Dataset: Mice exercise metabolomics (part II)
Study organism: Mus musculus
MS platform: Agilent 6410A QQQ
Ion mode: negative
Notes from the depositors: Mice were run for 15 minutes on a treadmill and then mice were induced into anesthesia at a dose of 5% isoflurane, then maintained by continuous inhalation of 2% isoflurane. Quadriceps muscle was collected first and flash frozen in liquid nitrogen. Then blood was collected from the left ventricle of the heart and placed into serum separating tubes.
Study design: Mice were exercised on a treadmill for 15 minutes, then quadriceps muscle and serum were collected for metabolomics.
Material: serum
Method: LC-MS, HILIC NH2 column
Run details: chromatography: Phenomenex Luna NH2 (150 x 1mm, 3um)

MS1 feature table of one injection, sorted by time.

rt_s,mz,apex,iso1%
1585,397.872,9.7e2,-
1585,199.810,9.4e2,-
1586,380.908,8.3e2,-
1587,314.914,2.1e3,-
1587,380.914,9.0e2,-
1588,155.952,2.0e3,-
1588,221.847,8.7e2,-
1589,285.058,1.1e3,-
1589,290.913,9.7e2,-
1589,209.069,9.6e2,-
1589,173.084,8.3e2,-
1589,315.908,7.9e2,-
1590,338.903,1.3e3,-
1591,193.059,1.4e3,-
1591,398.867,8.5e2,-
1592,337.902,2.0e3,-
1592,156.949,2.0e3,-
1592,198.959,1.1e3,-
1592,59.018,8.1e2,-
1592,192.075,7.9e2,-
1593,285.103,1.7e3,-
1593,195.814,1.7e3,-
1593,274.885,1.1e3,-
1593,177.045,1.0e3,-
1593,171.143,7.4e2,-
1594,209.938,2.2e3,-
1594,259.926,1.7e3,-
1594,329.927,9.6e2,-
1595,162.845,1.6e3,-
1595,160.847,1.4e3,-
1595,331.924,1.1e3,-
1597,396.875,1.6e3,-
1597,331.930,9.9e2,-
1598,285.052,1.1e3,-
1598,289.913,1.0e3,-
1600,311.916,1.4e3,-
1601,263.060,1.0e3,-
1602,177.045,1.0e3,-
1603,155.954,1.9e3,-
1603,366.892,1.4e3,-
1603,289.917,1.0e3,-
1603,143.113,9.8e2,-
1603,192.074,9.7e2,-
1604,195.818,1.7e3,-
1604,338.903,8.5e2,-
1604,290.909,8.2e2,-
1605,473.279,9.1e2,-
1605,173.081,8.6e2,-
1605,651.362,8.3e2,-
1605,607.381,7.5e2,-
1605,377.088,7.4e2,-
1606,259.930,1.5e3,-
1606,253.025,1.4e3,-
1606,809.445,7.4e2,-
1607,219.850,2.1e3,-
1607,186.978,1.4e3,-
1607,335.802,1.0e3,-
1607,478.270,8.6e2,-
1607,198.963,8.3e2,-
1607,334.150,8.2e2,-
1608,257.932,2.1e3,-
1608,208.078,1.9e3,-
1608,299.825,1.7e3,-
1608,276.937,1.6e3,-
1608,661.376,1.5e3,-
1608,285.055,1.3e3,-
1608,470.260,1.2e3,-
1608,171.144,1.1e3,-
1609,157.133,1.5e3,-
1609,259.827,1.1e3,-
1609,329.934,8.5e2,-
1610,174.066,1.7e3,-
1610,607.387,1.1e3,-
1610,527.280,7.8e2,-
1611,310.909,2.1e3,-
1611,434.302,1.2e3,-
1611,212.943,9.4e2,-
1611,304.176,7.7e2,-
1611,653.365,7.5e2,-
1612,501.270,1.9e3,-
1612,156.953,1.7e3,-
1612,663.359,1.1e3,47
1612,211.938,1.0e3,-
1612,293.182,8.4e2,-
1612,531.300,8.3e2,-
1612,609.360,7.7e2,-
1613,477.273,2.0e3,-
1613,505.281,1.7e3,-
1613,313.916,1.2e3,-
1613,529.292,1.0e3,-
1613,531.291,1.0e3,-
1613,423.281,9.9e2,-
1613,173.085,9.8e2,-
1613,479.273,9.5e2,-
1613,458.232,9.1e2,-
1614,461.280,2.0e3,-
1614,447.281,1.3e3,-
1614,459.311,1.1e3,-
1615,330.982,2.0e3,-
1615,515.288,1.6e3,37
